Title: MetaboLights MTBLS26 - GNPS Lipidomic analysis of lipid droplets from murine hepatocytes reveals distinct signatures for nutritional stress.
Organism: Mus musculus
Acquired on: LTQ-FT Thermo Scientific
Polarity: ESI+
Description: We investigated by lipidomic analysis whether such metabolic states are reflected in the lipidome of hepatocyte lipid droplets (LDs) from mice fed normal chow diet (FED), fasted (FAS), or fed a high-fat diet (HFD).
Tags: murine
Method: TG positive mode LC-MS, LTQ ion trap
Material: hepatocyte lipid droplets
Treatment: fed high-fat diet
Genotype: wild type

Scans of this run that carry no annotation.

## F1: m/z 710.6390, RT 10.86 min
# Ion m/z	intensity
437.2632	100
411.3763	65
439.5120	57
577.5125	36
549.7036	18
642.6498	16
574.5328	11
467.5465	9
693.6492	9
664.2786	8
521.4067	7
551.3132	7
660.7637	6
494.3175	5
549.1296	5
641.9285	5
665.3198	4
542.6364	3
263.2727	2
577.0000	2
313.0909	2
467.0000	2
438.8182	2
307.2727	2

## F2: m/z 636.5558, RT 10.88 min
# Ion m/z	intensity
619.1850	100
601.5492	89
619.7526	52
568.7531	43
567.9013	33
337.2243	25
310.3833	21
589.4679	20
341.4233	18
501.5537	18
339.3532	15
295.0423	12
493.6846	8
490.1818	5
578.6364	5
501.0000	5
620.5455	4
283.0000	4

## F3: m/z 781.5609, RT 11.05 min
# Ion m/z	intensity
184.0447	100
185.1066	19
481.4632	11
712.6369	8
507.3237	6
713.8177	6
773.1281	3
716.8561	3
644.9634	3
763.3145	3

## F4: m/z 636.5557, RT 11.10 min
# Ion m/z	intensity
619.4531	100
601.5675	57
567.8659	35
568.7397	19
339.3236	17
564.2784	16
524.6730	12
363.1332	11
618.8636	11
367.3229	11
337.4177	10
500.8732	10
492.5958	8
499.9542	8
461.1818	4
444.0909	4
510.5455	4
554.6364	3
355.3636	3

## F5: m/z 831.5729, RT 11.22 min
# Ion m/z	intensity
694.5731	100
646.4885	27
744.4962	17
772.2394	17
523.5812	16
503.0467	13
784.8604	11
599.3636	7
770.9091	6
648.9091	6
688.6364	6
771.7273	6
606.6364	5
685.7273	5

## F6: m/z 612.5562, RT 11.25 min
# Ion m/z	intensity
356.9873	100
355.0251	63
356.0849	32
313.1260	21
595.0686	19
577.4929	12
341.2437	11
339.2974	11
595.6761	10
544.8016	9
283.1150	9
373.0156	9
281.1210	6
267.1414	6
493.3664	6
268.1365	6
269.1564	5
437.5164	5
543.7372	5
465.5056	4
223.1969	3
487.1919	3
475.8761	3
578.8864	3
547.4078	3
521.3189	3
287.1387	3
333.1426	2

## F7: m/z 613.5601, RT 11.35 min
# Ion m/z	intensity
358.0937	100
356.0659	78
357.0694	59
476.9139	25
355.0847	24
578.7422	21
596.5986	19
486.2898	16
342.1744	14
221.2816	14
374.1506	13
313.3146	13
340.3284	13
487.0046	13
544.7488	12
223.1292	11
314.2579	10
283.0883	10
281.9954	7
269.0482	7
339.3625	7
473.2268	6
567.2334	6
579.9099	5
569.1254	5
235.2308	5
368.2264	4
329.0405	4

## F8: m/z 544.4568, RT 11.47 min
# Ion m/z	intensity
509.2953	100
476.8937	92
475.7732	80
527.2612	37
408.8111	33
407.8033	23
458.8642	14
355.3162	13
443.2379	11
497.9452	10
383.3249	9
302.9091	7
534.7273	6
341.7273	6
411.1818	5
311.8182	5
227.0909	4
229.2727	4
245.1818	4

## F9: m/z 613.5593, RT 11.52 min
# Ion m/z	intensity
357.1018	100
356.0258	93
358.0589	87
544.7228	42
578.5060	33
339.2230	19
340.4035	19
313.3397	17
222.1531	14
476.9623	13
545.7870	11
314.3755	10
267.0802	10
486.9995	9
466.4631	9
223.0840	7
355.0479	7
270.1316	6
505.9450	6
342.2508	6
596.2420	5
567.5032	5
458.4081	5
283.2232	4
473.1818	3
532.1818	2
283.9091	2

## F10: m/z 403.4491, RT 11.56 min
# Ion m/z	intensity
334.8938	100
266.9591	21
385.1439	18
189.9173	11
276.8753	10
284.1673	9
335.9635	9
266.0088	7
367.0196	7
311.2830	7
386.3508	6
300.7768	5
303.0363	5
216.8129	4
130.0379	4
293.1352	4
343.1430	3
265.3204	3
272.9575	3

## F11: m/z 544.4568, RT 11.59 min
# Ion m/z	intensity
475.8313	100
509.3771	80
476.6979	49
497.8566	36
407.7350	26
270.8036	19
418.9989	18
491.5886	13
439.2270	11
407.1426	11
486.1421	10
527.3182	9
279.8182	5
461.5455	5
459.1818	5
415.8182	4
131.0000	4
402.9091	4
353.2727	4
426.0000	3
393.8182	3

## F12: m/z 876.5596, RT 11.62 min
# Ion m/z	intensity
817.2629	100
602.6226	33
603.7194	23
808.4980	15
693.5865	12
738.0909	8
789.4546	5

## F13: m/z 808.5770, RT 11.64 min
# Ion m/z	intensity
623.3940	100
184.1558	79
185.1539	16
528.4402	4
740.5561	3
739.6658	3
552.4594	3
710.7796	3
521.5896	2
650.4039	2

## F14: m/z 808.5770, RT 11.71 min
# Ion m/z	intensity
623.3767	100
184.0620	61
185.2046	18
552.2136	9
186.1549	5
313.2090	4
765.5565	4
739.7725	3
649.2523	3
761.9099	2
462.3141	2

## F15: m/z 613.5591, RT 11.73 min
# Ion m/z	intensity
357.9675	100
357.1333	76
356.1065	69
355.0902	63
544.8157	31
596.2838	29
476.4675	24
476.9810	23
545.7724	19
340.1291	18
578.6986	18
313.3568	12
267.0723	11
223.0943	11
339.2834	10
282.1447	8
527.7715	7
282.9609	6
342.1378	5
451.3636	3
267.9091	3
305.2727	2
583.0000	2
417.0909	2
438.0000	2
288.0000	2

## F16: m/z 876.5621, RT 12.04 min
# Ion m/z	intensity
808.6039	100
789.6017	18
818.4493	13
817.4938	7
603.4545	5
859.6364	4
463.5455	4

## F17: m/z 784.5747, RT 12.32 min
# Ion m/z	intensity
184.0747	100
185.0309	21
599.3633	20
186.0923	4
528.3294	3

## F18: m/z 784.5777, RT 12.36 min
# Ion m/z	intensity
184.0593	100
185.0459	21
599.3839	13
186.1660	3
528.2721	2

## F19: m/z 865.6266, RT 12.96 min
# Ion m/z	intensity
805.4906	100
780.5662	98
807.4704	35
796.9056	21
802.4150	15
808.2284	8
797.4086	8
737.6364	4

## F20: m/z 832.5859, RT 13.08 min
# Ion m/z	intensity
772.3792	100
773.4112	49
648.5948	17
649.5521	13
550.4200	12
522.3745	11
771.4561	9
355.0231	6
281.0221	5
745.4596	3
504.3640	2

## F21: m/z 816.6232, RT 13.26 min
# Ion m/z	intensity
758.6020	100
675.2896	43
675.8060	20
798.8093	14
757.5493	12
747.2285	12
437.4932	10
466.2297	10
780.5868	10
548.5455	4
680.6364	4
799.6364	4
773.6364	4
740.6364	4
748.5455	4
640.2728	4
770.0909	4
503.4546	3

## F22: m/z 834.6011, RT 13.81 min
# Ion m/z	intensity
649.4402	100
747.3096	68
775.4565	35
208.1017	26
774.2241	16
550.3141	15
627.8558	10
774.8091	9
552.5591	8
524.3750	7
731.7392	6
736.6833	5
341.3741	5
627.2806	5
791.5850	4
451.1507	3
223.1387	3
776.1393	3
667.7791	3

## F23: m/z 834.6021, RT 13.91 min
# Ion m/z	intensity
649.4996	100
774.4445	55
747.4318	54
208.0628	32
775.3881	28
550.3204	21
627.3998	17
650.5515	11
816.7449	8
736.5056	7
667.5557	5
524.0050	5
417.2707	4
548.2703	4
506.3160	4
789.4982	3
568.4009	3
627.9564	3
524.5950	2
489.3091	2
596.4187	2
651.5681	2

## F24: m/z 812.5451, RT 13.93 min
# Ion m/z	intensity
627.3916	100
184.0448	48
185.0420	11
341.2957	7
528.2812	5
529.2943	3
186.0954	3
269.3250	3
714.6220	2
463.4039	2
768.4631	2

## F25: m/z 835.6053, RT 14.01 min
# Ion m/z	intensity
650.5345	100
748.3068	94
628.5471	70
208.1122	52
776.5692	52
525.4024	21
775.4265	20
767.0795	15
551.3831	15
747.2960	14
524.2642	13
774.4981	11
506.5049	10
815.3218	10
467.4110	10
464.0546	8
550.5125	8
818.3187	7
793.4994	7
818.9091	4
579.8182	4
549.5455	3
465.2727	3
817.3636	3
792.3636	3
221.1818	3
378.0909	3
450.2727	3

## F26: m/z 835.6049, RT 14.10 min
# Ion m/z	intensity
650.6122	100
748.5423	69
208.0294	36
551.2277	33
506.2915	29
776.6813	20
550.3442	18
649.6533	17
775.7290	16
807.6238	15
402.1870	15
552.4515	14
628.6322	14
342.3070	8
525.2263	8
790.0405	8
817.1340	8
507.5031	7
543.6807	7
563.9091	5
766.8182	4
699.0000	4
524.1818	4
818.3636	4
356.1818	4
651.8182	4
627.6364	4
659.7273	3

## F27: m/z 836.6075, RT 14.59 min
# Ion m/z	intensity
552.2076	100
487.2191	41
508.2909	37
777.3702	18
373.2586	14
507.3105	13
776.3658	11
554.3723	10
793.4729	9
443.5432	9
651.6770	8
768.6300	6
551.3748	6
563.1415	5
790.7609	4
506.0551	4
553.2358	4
463.4146	3

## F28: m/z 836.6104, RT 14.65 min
# Ion m/z	intensity
552.2432	100
793.4950	42
487.1360	35
508.1993	26
776.3698	11
768.2775	10
698.6384	9
794.6772	8
373.0452	5
530.1788	4
550.2728	4
553.7990	4
738.4107	4
208.1332	4
700.7615	3
777.3138	3
528.2352	3
524.4023	3
653.6813	3
554.3209	2

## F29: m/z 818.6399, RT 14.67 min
# Ion m/z	intensity
677.4676	100
759.4166	79
760.8644	22
760.1625	10
575.4999	9
281.7245	8
600.4040	8
800.4492	7
547.4915	7
466.4572	6
601.3163	6
771.8685	6
674.2299	6
750.6739	6
313.1422	5
801.8640	5
635.2278	4
675.4141	4
754.6812	4
682.4052	4
648.3135	3
442.7691	3
603.3636	2
803.2728	2

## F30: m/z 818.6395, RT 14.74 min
# Ion m/z	intensity
677.5652	100
759.6213	25
760.4828	17
759.0945	10
575.6869	9
681.8114	8
750.5002	5
429.3067	4
775.3200	4
573.5853	3
545.2239	3
504.3137	3
184.0859	3
601.3203	3

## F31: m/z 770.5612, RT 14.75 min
# Ion m/z	intensity
629.4421	100
628.4866	52
627.4488	11
342.3895	4
341.2404	2

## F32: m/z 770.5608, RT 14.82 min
# Ion m/z	intensity
629.4518	100
628.4910	44
627.5160	11
342.4067	4
341.2963	2

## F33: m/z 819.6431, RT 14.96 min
# Ion m/z	intensity
678.6144	100
761.6249	46
802.5844	31
750.7739	16
677.8947	13
801.8116	12
576.6391	11
683.0536	8
548.6746	8
574.2324	7
643.5974	7
495.4967	7
546.4080	6
520.4069	6
573.5011	6
742.8182	4
557.5455	3
752.0000	3
601.4545	3

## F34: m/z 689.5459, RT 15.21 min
# Ion m/z	intensity
351.3156	100
407.3317	37
409.2229	34
353.3822	27
631.4267	16
329.2292	15
431.8727	14
514.6861	12
620.7628	12
433.0309	10
403.4122	10
327.2225	10
621.8605	10
205.8648	9
382.9091	5

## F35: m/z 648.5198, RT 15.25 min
# Ion m/z	intensity
327.1851	100
487.2684	41
287.1839	39
631.2628	31
269.1813	22
201.1868	7
203.1704	5
613.3273	3
259.3025	3
171.1877	2

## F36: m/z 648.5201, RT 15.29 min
# Ion m/z	intensity
327.1810	100
487.3141	47
287.1849	44
631.2611	32
269.1703	23
201.1129	9
203.1372	6
259.2123	4
613.5112	3

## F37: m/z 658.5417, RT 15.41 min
# Ion m/z	intensity
313.2097	100
641.3390	51
311.1881	25
623.5217	18
293.1570	14
385.1795	14
337.1961	11
641.8530	5
339.3355	3
269.2337	2
361.2879	2
227.2081	2

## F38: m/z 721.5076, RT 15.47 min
# Ion m/z	intensity
663.6321	100
184.2152	82
573.6839	16
675.4082	14
515.0499	11
703.4546	6
449.1818	5
580.8182	5
491.4546	5
614.4546	5

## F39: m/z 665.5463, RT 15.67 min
# Ion m/z	intensity
609.2381	100
608.1230	30
352.1577	29
553.2405	27
408.2861	23
409.3273	18
552.1964	16
351.1111	15
353.2118	11
328.9833	6
385.3881	5
596.6793	4
383.1986	4
367.4241	3
407.1192	3
314.2343	3
361.3357	3
528.9924	2

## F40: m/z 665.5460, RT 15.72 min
# Ion m/z	intensity
609.1794	100
352.1790	31
409.2619	27
553.2690	24
408.2390	22
608.1757	21
353.2265	14
351.2100	11
311.2029	10
385.3139	9
309.3254	9
552.4392	9
327.0771	7
407.4151	7
366.1787	5
648.5217	5
528.7063	4
367.2626	3
314.1788	3
329.1456	3
386.2788	3
383.3438	3
630.5817	2
362.9826	2
359.3649	2

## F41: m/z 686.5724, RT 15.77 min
# Ion m/z	intensity
431.0688	100
669.5873	84
429.0788	51
429.9386	40
340.3352	39
651.4404	36
339.2629	26
341.1944	25
343.0539	25
312.3722	12
355.1786	11
617.9203	9
293.2985	9
356.2272	9
357.0838	9
337.3512	8
641.3177	7
385.6506	6
269.1867	5
549.7720	4
408.4149	4
467.5045	3
427.1481	3
387.2292	3
341.9535	3
270.2308	3
225.9576	3
441.3235	3

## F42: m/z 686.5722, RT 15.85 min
# Ion m/z	intensity
430.9362	100
669.4771	51
429.0510	38
430.0079	35
341.2269	23
342.9863	20
340.3291	18
339.3126	17
356.9936	16
355.2977	11
651.4262	8
356.0501	7
550.0140	7
385.3774	5
337.2638	5
623.5929	4
466.3756	4
626.9155	4
668.0812	3
292.8649	3
295.3268	3
641.4980	3
207.9568	3
342.3242	3
585.4966	3
652.8614	3
283.2261	3
284.3197	2

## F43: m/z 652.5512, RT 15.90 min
# Ion m/z	intensity
635.3185	100
355.2679	37
491.5371	32
463.3166	31
353.1513	21
617.5573	18
505.3658	12
290.1836	12
265.7714	11
328.2267	10
535.5784	10
490.5868	8
515.7727	7
584.8646	7
529.2728	4
519.2728	4
473.3636	4
606.7273	4
502.9091	3
383.2727	3

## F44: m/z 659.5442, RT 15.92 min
# Ion m/z	intensity
313.2759	100
314.2180	79
642.3915	74
312.2813	26
624.4492	23
386.2906	19
311.2929	16
294.3349	16
385.3626	14
293.2785	13
590.7199	9
336.1101	5
201.1856	2
591.8207	2
225.1386	2

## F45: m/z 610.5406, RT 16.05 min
# Ion m/z	intensity
354.9789	100
575.4106	44
313.1806	38
337.3431	23
339.3093	18
593.5593	16
592.8906	15
311.2653	13
281.0763	12
221.1259	7
267.0644	7
370.9978	3
263.0089	2

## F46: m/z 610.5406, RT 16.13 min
# Ion m/z	intensity
575.4308	100
313.1949	86
354.9641	58
337.1798	38
593.3134	37
339.3372	25
311.2713	15
592.5496	11
263.1910	5
281.1634	4
331.1649	4
267.0965	3
283.3016	2
371.0396	2

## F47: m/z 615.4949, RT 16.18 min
# Ion m/z	intensity
359.2001	100
361.2080	25
303.1691	21
337.3236	19
333.2629	14
339.2897	12
313.3436	9
335.1664	8
342.3081	4
341.2317	4
311.3684	4
597.4381	3
598.5298	2

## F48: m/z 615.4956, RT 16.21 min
# Ion m/z	intensity
359.1420	100
361.2986	27
303.1673	26
337.2379	21
339.4071	17
313.2335	15
333.3015	13
335.1811	8
277.2113	7
311.2342	3
598.2031	3
342.3471	3

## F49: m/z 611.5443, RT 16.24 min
# Ion m/z	intensity
356.0059	100
576.4116	85
355.0201	74
313.2201	46
594.3721	45
314.2039	39
338.3019	23
337.3265	21
593.6616	18
340.3850	18
339.2432	14
312.3055	12
311.2347	11
268.0727	9
281.0849	6
372.0188	6
282.0980	5
267.0943	5
578.0483	4
357.0779	4
222.1194	3
371.0023	3
474.8056	3
221.1210	2
264.2421	2
263.2824	2

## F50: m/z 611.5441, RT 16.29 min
# Ion m/z	intensity
576.4268	100
355.9812	68
594.3191	56
313.2638	54
355.0197	51
314.3418	44
337.2040	30
338.2504	29
340.3116	19
311.1900	15
339.2566	13
312.1660	11
593.4271	9
221.0173	7
268.1035	7
577.9526	5
372.1741	5
266.9804	4
281.0416	4
282.0888	3
474.8526	3
264.2710	3
370.8849	2

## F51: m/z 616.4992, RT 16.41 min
# Ion m/z	intensity
359.1753	100
360.1526	45
303.1660	24
361.2715	21
337.2945	16
313.2215	14
333.1697	13
362.2918	12
339.3225	11
335.2500	11
334.2127	6
336.3202	6
340.3321	5
311.2893	5
338.1731	5
277.2655	4
304.2934	4
312.1913	4
305.3001	3
